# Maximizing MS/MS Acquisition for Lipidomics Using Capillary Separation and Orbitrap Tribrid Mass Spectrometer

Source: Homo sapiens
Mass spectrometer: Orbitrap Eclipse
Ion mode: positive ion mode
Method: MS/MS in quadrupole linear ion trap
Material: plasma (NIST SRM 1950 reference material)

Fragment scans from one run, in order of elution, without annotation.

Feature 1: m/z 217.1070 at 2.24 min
| m/z | rel. int. |
|---|---|
| 76.949 | 19 |
| 95.045 | 100 |
| 105.072 | 16 |
| 140.965 | 35 |

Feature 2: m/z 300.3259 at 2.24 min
| m/z | rel. int. |
|---|---|
| 56.894 | 100 |
| 71.003 | 29 |
| 82.945 | 54 |
| 85.085 | 27 |
| 86.025 | 34 |
| 88.989 | 60 |
| 95.018 | 40 |
| 109.069 | 51 |
| 111.126 | 36 |
| 122.944 | 30 |
| 133.049 | 29 |
| 135.176 | 32 |
| 145.102 | 24 |
| 150.004 | 26 |
| 175.953 | 26 |
| 185.022 | 25 |
| 197.064 | 27 |
| 227.995 | 25 |
| 240.053 | 29 |
| 265.325 | 25 |
| 282.123 | 65 |
| 283.272 | 29 |

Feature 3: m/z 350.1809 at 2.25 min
| m/z | rel. int. |
|---|---|
| 57.030 | 37 |
| 71.090 | 22 |
| 88.049 | 15 |
| 99.093 | 100 |
| 100.061 | 21 |
| 127.127 | 18 |
| 133.110 | 58 |
| 147.089 | 51 |
| 147.992 | 28 |
| 171.177 | 97 |
| 177.104 | 44 |
| 209.186 | 29 |
| 218.206 | 42 |
| 219.986 | 18 |
| 224.215 | 20 |
| 229.916 | 72 |
| 247.080 | 17 |
| 290.247 | 36 |
| 302.922 | 21 |
| 320.139 | 18 |
| 332.294 | 25 |
| 333.140 | 34 |

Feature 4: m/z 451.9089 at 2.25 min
| m/z | rel. int. |
|---|---|
| 97.010 | 12 |
| 99.008 | 71 |
| 210.839 | 100 |
| 212.828 | 19 |
| 214.944 | 15 |
| 226.967 | 19 |
| 245.292 | 18 |
| 310.338 | 17 |
| 322.045 | 12 |
| 323.001 | 51 |
| 325.103 | 17 |
| 348.871 | 15 |
| 352.053 | 17 |
| 355.933 | 13 |
| 357.052 | 33 |
| 379.003 | 14 |
| 389.142 | 11 |
| 391.861 | 19 |
| 393.815 | 11 |
| 395.684 | 11 |
| 412.375 | 15 |
| 422.183 | 12 |

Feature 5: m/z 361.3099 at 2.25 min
| m/z | rel. int. |
|---|---|
| 54.968 | 19 |
| 57.053 | 41 |
| 80.996 | 25 |
| 94.980 | 19 |
| 97.119 | 22 |
| 98.917 | 20 |
| 100.096 | 17 |
| 129.041 | 100 |
| 134.075 | 23 |
| 137.127 | 25 |
| 163.138 | 55 |
| 164.177 | 46 |
| 165.140 | 17 |
| 185.058 | 61 |
| 216.197 | 17 |
| 226.099 | 17 |
| 237.290 | 21 |
| 240.151 | 20 |
| 269.070 | 19 |
| 277.172 | 18 |
| 288.976 | 31 |
| 343.335 | 85 |

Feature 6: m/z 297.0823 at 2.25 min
| m/z | rel. int. |
|---|---|
| 56.989 | 42 |
| 69.076 | 21 |
| 70.024 | 13 |
| 72.007 | 14 |
| 73.009 | 33 |
| 81.112 | 12 |
| 86.960 | 38 |
| 87.958 | 14 |
| 89.031 | 12 |
| 91.053 | 18 |
| 93.117 | 19 |
| 99.025 | 41 |
| 137.043 | 24 |
| 182.052 | 18 |
| 225.918 | 33 |
| 227.043 | 80 |
| 228.050 | 100 |
| 228.900 | 23 |
| 230.192 | 18 |
| 270.226 | 15 |
| 282.074 | 15 |
| 283.877 | 26 |

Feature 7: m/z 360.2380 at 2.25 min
| m/z | rel. int. |
|---|---|
| 81.000 | 7 |
| 88.124 | 9 |
| 97.056 | 16 |
| 99.019 | 54 |
| 99.982 | 12 |
| 101.019 | 21 |
| 104.954 | 19 |
| 110.130 | 5 |
| 114.996 | 29 |
| 123.073 | 5 |
| 123.831 | 8 |
| 142.056 | 33 |
| 153.061 | 5 |
| 162.988 | 100 |
| 171.028 | 8 |
| 210.963 | 6 |
| 229.073 | 7 |
| 242.914 | 5 |
| 271.066 | 8 |
| 307.167 | 5 |
| 325.211 | 7 |
| 343.197 | 5 |

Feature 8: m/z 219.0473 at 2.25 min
| m/z | rel. int. |
|---|---|
| 56.949 | 4 |
| 73.034 | 95 |
| 74.974 | 4 |
| 76.952 | 3 |
| 80.972 | 3 |
| 91.020 | 100 |
| 93.010 | 3 |
| 94.994 | 17 |
| 104.980 | 6 |
| 121.092 | 3 |
| 123.068 | 3 |
| 137.039 | 5 |
| 142.927 | 6 |
| 147.130 | 2 |
| 161.094 | 6 |
| 175.171 | 3 |
| 179.091 | 4 |
| 193.168 | 2 |
| 207.057 | 3 |

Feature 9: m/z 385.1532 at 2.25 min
| m/z | rel. int. |
|---|---|
| 57.050 | 11 |
| 71.010 | 13 |
| 72.959 | 8 |
| 91.032 | 11 |
| 101.063 | 32 |
| 111.030 | 57 |
| 129.016 | 100 |
| 147.041 | 60 |
| 149.906 | 5 |
| 167.043 | 7 |
| 224.006 | 6 |
| 225.041 | 15 |
| 225.994 | 15 |
| 226.796 | 10 |
| 227.856 | 7 |
| 228.212 | 9 |
| 229.033 | 10 |
| 229.964 | 6 |
| 241.157 | 8 |
| 285.043 | 14 |
| 299.888 | 6 |
| 355.051 | 19 |

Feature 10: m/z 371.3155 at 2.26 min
| m/z | rel. int. |
|---|---|
| 56.944 | 13 |
| 72.877 | 100 |
| 75.017 | 23 |
| 90.964 | 84 |
| 93.041 | 23 |
| 100.898 | 23 |
| 111.086 | 30 |
| 112.059 | 25 |
| 129.035 | 50 |
| 130.095 | 22 |
| 143.093 | 12 |
| 147.013 | 19 |
| 149.128 | 25 |
| 151.054 | 14 |
| 285.078 | 60 |
| 286.015 | 32 |
| 286.772 | 32 |
| 287.142 | 75 |
| 301.128 | 18 |
| 302.971 | 15 |
| 355.133 | 32 |
| 357.110 | 54 |

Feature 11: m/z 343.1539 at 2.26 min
| m/z | rel. int. |
|---|---|
| 73.074 | 65 |
| 74.062 | 6 |
| 74.933 | 20 |
| 91.031 | 50 |
| 92.096 | 7 |
| 92.977 | 11 |
| 94.915 | 7 |
| 99.005 | 18 |
| 100.993 | 12 |
| 105.056 | 53 |
| 115.156 | 8 |
| 124.936 | 5 |
| 142.913 | 9 |
| 147.159 | 7 |
| 163.055 | 100 |
| 202.181 | 9 |
| 219.957 | 17 |
| 240.241 | 8 |
| 243.262 | 7 |
| 297.075 | 6 |
| 325.074 | 10 |
| 327.015 | 22 |

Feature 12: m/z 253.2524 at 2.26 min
| m/z | rel. int. |
|---|---|
| 54.951 | 21 |
| 56.955 | 62 |
| 59.013 | 26 |
| 68.974 | 14 |
| 80.987 | 24 |
| 83.094 | 17 |
| 85.054 | 21 |
| 94.937 | 38 |
| 97.055 | 23 |
| 98.995 | 100 |
| 109.123 | 31 |
| 111.021 | 16 |
| 123.054 | 30 |
| 137.147 | 20 |
| 141.063 | 47 |
| 179.173 | 25 |
| 193.077 | 15 |
| 197.138 | 97 |
| 207.169 | 14 |
| 225.077 | 18 |
| 228.978 | 46 |
| 235.175 | 21 |

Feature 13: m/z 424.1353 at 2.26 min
| m/z | rel. int. |
|---|---|
| 56.994 | 5 |
| 98.988 | 100 |
| 101.047 | 9 |
| 117.058 | 3 |
| 120.060 | 5 |
| 135.020 | 4 |
| 145.171 | 3 |
| 157.137 | 4 |
| 166.882 | 5 |
| 175.213 | 4 |
| 203.160 | 5 |
| 204.899 | 5 |
| 257.010 | 3 |
| 271.087 | 3 |
| 301.846 | 8 |
| 310.263 | 3 |
| 326.238 | 4 |
| 335.095 | 4 |
| 352.064 | 17 |
| 371.843 | 5 |
| 378.447 | 3 |
| 407.110 | 3 |

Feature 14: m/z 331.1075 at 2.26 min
| m/z | rel. int. |
|---|---|
| 55.036 | 5 |
| 56.938 | 6 |
| 90.997 | 8 |
| 92.059 | 8 |
| 99.008 | 100 |
| 108.008 | 35 |
| 109.026 | 4 |
| 147.106 | 3 |
| 161.151 | 4 |
| 174.935 | 4 |
| 177.060 | 6 |
| 187.210 | 3 |
| 200.831 | 3 |
| 203.131 | 4 |
| 214.968 | 5 |
| 223.984 | 6 |
| 228.979 | 30 |
| 238.058 | 4 |
| 242.021 | 3 |
| 270.833 | 12 |
| 271.215 | 11 |
| 313.130 | 7 |

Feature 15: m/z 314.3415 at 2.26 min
| m/z | rel. int. |
|---|---|
| 54.927 | 33 |
| 57.000 | 5 |
| 69.066 | 2 |
| 81.022 | 20 |
| 90.991 | 100 |
| 92.023 | 56 |
| 99.049 | 5 |
| 149.012 | 46 |
| 150.020 | 31 |
| 225.100 | 48 |

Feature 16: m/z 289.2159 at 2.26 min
| m/z | rel. int. |
|---|---|
| 54.982 | 30 |
| 56.922 | 50 |
| 69.039 | 46 |
| 83.032 | 29 |
| 85.010 | 53 |
| 89.072 | 35 |
| 95.053 | 70 |
| 99.061 | 100 |
| 111.102 | 27 |
| 121.110 | 48 |
| 122.983 | 30 |
| 125.009 | 26 |
| 159.046 | 33 |
| 161.033 | 45 |
| 163.211 | 47 |
| 171.048 | 25 |
| 173.016 | 29 |
| 187.165 | 34 |
| 228.951 | 92 |
| 243.131 | 73 |
| 260.974 | 38 |
| 271.225 | 41 |

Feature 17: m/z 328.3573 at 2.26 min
| m/z | rel. int. |
|---|---|
| 57.943 | 3 |
| 59.064 | 3 |
| 68.928 | 5 |
| 71.039 | 9 |
| 72.978 | 14 |
| 85.062 | 5 |
| 90.966 | 5 |
| 96.993 | 3 |
| 98.938 | 6 |
| 111.112 | 5 |
| 135.018 | 3 |
| 149.119 | 3 |
| 167.082 | 3 |
| 221.061 | 77 |
| 225.062 | 23 |
| 226.956 | 6 |
| 233.101 | 3 |
| 233.845 | 8 |
| 238.210 | 7 |
| 239.001 | 100 |
| 248.201 | 3 |
| 310.855 | 3 |

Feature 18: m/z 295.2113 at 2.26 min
| m/z | rel. int. |
|---|---|
| 56.995 | 6 |
| 73.041 | 15 |
| 91.046 | 27 |
| 221.151 | 3 |
| 225.048 | 100 |
| 227.065 | 16 |

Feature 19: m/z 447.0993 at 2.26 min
| m/z | rel. int. |
|---|---|
| 56.992 | 11 |
| 72.963 | 30 |
| 85.068 | 35 |
| 91.091 | 19 |
| 99.083 | 11 |
| 100.014 | 6 |
| 148.988 | 100 |
| 150.031 | 4 |
| 150.917 | 7 |
| 167.100 | 28 |
| 169.130 | 8 |
| 223.158 | 6 |
| 225.001 | 12 |
| 229.112 | 5 |
| 327.005 | 5 |
| 342.999 | 15 |
| 344.837 | 4 |
| 358.828 | 10 |
| 359.251 | 15 |
| 360.046 | 10 |
| 360.981 | 76 |
| 431.205 | 4 |

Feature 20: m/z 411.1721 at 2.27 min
| m/z | rel. int. |
|---|---|
| 71.055 | 10 |
| 81.035 | 13 |
| 84.097 | 16 |
| 94.870 | 13 |
| 99.082 | 8 |
| 109.086 | 15 |
| 121.097 | 17 |
| 156.839 | 8 |
| 181.000 | 18 |
| 231.016 | 18 |
| 268.150 | 11 |
| 272.955 | 25 |
| 276.771 | 7 |
| 279.327 | 8 |
| 294.298 | 13 |
| 317.202 | 10 |
| 327.012 | 100 |
| 343.075 | 9 |
| 346.883 | 11 |
| 350.913 | 13 |
| 369.038 | 48 |
| 393.273 | 13 |

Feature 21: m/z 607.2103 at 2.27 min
| m/z | rel. int. |
|---|---|
| 91.015 | 41 |
| 149.146 | 20 |
| 149.952 | 25 |
| 166.087 | 17 |
| 220.957 | 37 |
| 225.003 | 100 |
| 225.980 | 65 |
| 228.257 | 17 |
| 238.932 | 57 |
| 240.232 | 57 |
| 295.187 | 38 |
| 299.070 | 61 |
| 328.792 | 25 |
| 343.289 | 20 |
| 354.813 | 20 |
| 356.307 | 17 |
| 369.106 | 24 |
| 449.720 | 19 |
| 450.520 | 23 |
| 493.168 | 18 |
| 527.874 | 16 |
| 573.918 | 17 |

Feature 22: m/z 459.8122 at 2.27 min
| m/z | rel. int. |
|---|---|
| 73.019 | 38 |
| 90.938 | 41 |
| 149.074 | 100 |
| 167.033 | 38 |
| 167.921 | 35 |
| 220.885 | 55 |
| 222.068 | 20 |
| 225.061 | 86 |
| 225.980 | 51 |
| 227.034 | 15 |
| 228.001 | 15 |
| 239.055 | 63 |
| 239.963 | 56 |
| 282.076 | 26 |
| 285.856 | 16 |
| 296.107 | 21 |
| 299.179 | 32 |
| 300.051 | 75 |
| 369.153 | 34 |
| 370.195 | 16 |
| 421.848 | 35 |
| 431.805 | 18 |

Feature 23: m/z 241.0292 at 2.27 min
| m/z | rel. int. |
|---|---|
| 54.943 | 53 |
| 56.954 | 84 |
| 69.003 | 53 |
| 81.069 | 32 |
| 83.020 | 57 |
| 85.087 | 28 |
| 85.989 | 26 |
| 93.064 | 25 |
| 95.029 | 38 |
| 97.083 | 39 |
| 105.090 | 51 |
| 107.093 | 33 |
| 109.095 | 24 |
| 111.026 | 30 |
| 123.094 | 23 |
| 125.104 | 24 |
| 156.931 | 26 |
| 159.005 | 26 |
| 185.008 | 26 |
| 197.070 | 100 |
| 213.016 | 39 |
| 223.042 | 42 |

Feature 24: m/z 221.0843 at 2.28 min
| m/z | rel. int. |
|---|---|
| 56.910 | 3 |
| 68.992 | 2 |
| 73.032 | 17 |
| 73.999 | 2 |
| 75.056 | 5 |
| 80.980 | 2 |
| 89.090 | 3 |
| 90.977 | 13 |
| 93.028 | 8 |
| 95.081 | 3 |
| 105.091 | 2 |
| 107.051 | 3 |
| 109.120 | 2 |
| 121.039 | 4 |
| 123.037 | 3 |
| 135.062 | 3 |
| 148.999 | 100 |
| 165.096 | 2 |
| 177.031 | 6 |
| 208.903 | 5 |

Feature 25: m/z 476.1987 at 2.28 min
| m/z | rel. int. |
|---|---|
| 149.024 | 39 |
| 149.916 | 43 |
| 150.983 | 46 |
| 168.002 | 57 |
| 221.109 | 38 |
| 222.988 | 55 |
| 224.970 | 46 |
| 226.992 | 51 |
| 228.063 | 40 |
| 239.013 | 51 |
| 240.068 | 54 |
| 241.028 | 69 |
| 241.842 | 51 |
| 242.171 | 59 |
| 297.000 | 58 |
| 298.069 | 79 |
| 299.982 | 70 |
| 302.059 | 78 |
| 370.150 | 37 |
| 370.848 | 46 |
| 371.307 | 43 |
| 371.960 | 100 |

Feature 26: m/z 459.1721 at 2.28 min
| m/z | rel. int. |
|---|---|
| 73.023 | 26 |
| 90.945 | 27 |
| 148.938 | 72 |
| 149.999 | 28 |
| 167.102 | 70 |
| 168.056 | 40 |
| 221.065 | 71 |
| 222.149 | 56 |
| 225.090 | 100 |
| 226.006 | 86 |
| 227.094 | 13 |
| 239.033 | 80 |
| 240.052 | 84 |
| 280.778 | 12 |
| 294.991 | 23 |
| 295.900 | 26 |
| 296.202 | 17 |
| 298.151 | 12 |
| 298.731 | 14 |
| 299.098 | 40 |
| 300.013 | 98 |
| 370.209 | 11 |

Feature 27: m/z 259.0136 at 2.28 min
| m/z | rel. int. |
|---|---|
| 54.924 | 37 |
| 56.913 | 39 |
| 70.987 | 39 |
| 83.050 | 32 |
| 85.970 | 28 |
| 99.008 | 41 |
| 100.922 | 68 |
| 109.093 | 27 |
| 110.974 | 55 |
| 123.162 | 26 |
| 129.035 | 93 |
| 147.063 | 28 |
| 159.025 | 71 |
| 167.036 | 27 |
| 171.001 | 27 |
| 174.917 | 56 |
| 185.169 | 28 |
| 189.127 | 32 |
| 199.197 | 35 |
| 213.009 | 53 |
| 214.985 | 100 |
| 241.146 | 45 |

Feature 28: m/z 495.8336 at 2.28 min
| m/z | rel. int. |
|---|---|
| 72.062 | 18 |
| 108.075 | 32 |
| 114.150 | 38 |
| 124.999 | 27 |
| 228.086 | 30 |
| 258.119 | 20 |
| 278.781 | 28 |
| 316.046 | 22 |
| 322.658 | 19 |
| 325.098 | 22 |
| 343.154 | 28 |
| 359.140 | 22 |
| 360.960 | 29 |
| 412.161 | 28 |
| 421.806 | 31 |
| 422.409 | 30 |
| 424.853 | 32 |
| 431.924 | 33 |
| 441.186 | 53 |
| 476.963 | 62 |
| 478.771 | 100 |
| 479.265 | 19 |

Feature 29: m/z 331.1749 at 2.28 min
| m/z | rel. int. |
|---|---|
| 56.908 | 4 |
| 68.995 | 6 |
| 91.066 | 8 |
| 92.117 | 8 |
| 94.973 | 4 |
| 98.997 | 100 |
| 108.049 | 39 |
| 110.850 | 3 |
| 117.078 | 5 |
| 121.032 | 4 |
| 123.079 | 5 |
| 134.990 | 3 |
| 161.140 | 4 |
| 175.055 | 5 |
| 176.878 | 8 |
| 202.928 | 6 |
| 209.820 | 3 |
| 213.196 | 3 |
| 228.943 | 23 |
| 231.029 | 3 |
| 270.968 | 28 |
| 285.062 | 3 |

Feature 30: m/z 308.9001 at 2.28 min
| m/z | rel. int. |
|---|---|
| 56.930 | 8 |
| 58.969 | 100 |
| 65.024 | 3 |
| 91.103 | 2 |
| 95.012 | 6 |
| 99.117 | 3 |
| 109.131 | 3 |
| 117.120 | 10 |
| 123.010 | 20 |
| 135.119 | 4 |
| 138.914 | 2 |
| 141.009 | 2 |
| 151.189 | 4 |
| 163.033 | 2 |
| 165.031 | 3 |
| 205.121 | 2 |
| 207.150 | 4 |
| 226.956 | 4 |
| 249.093 | 3 |
| 251.004 | 4 |
| 277.155 | 2 |
| 281.114 | 4 |
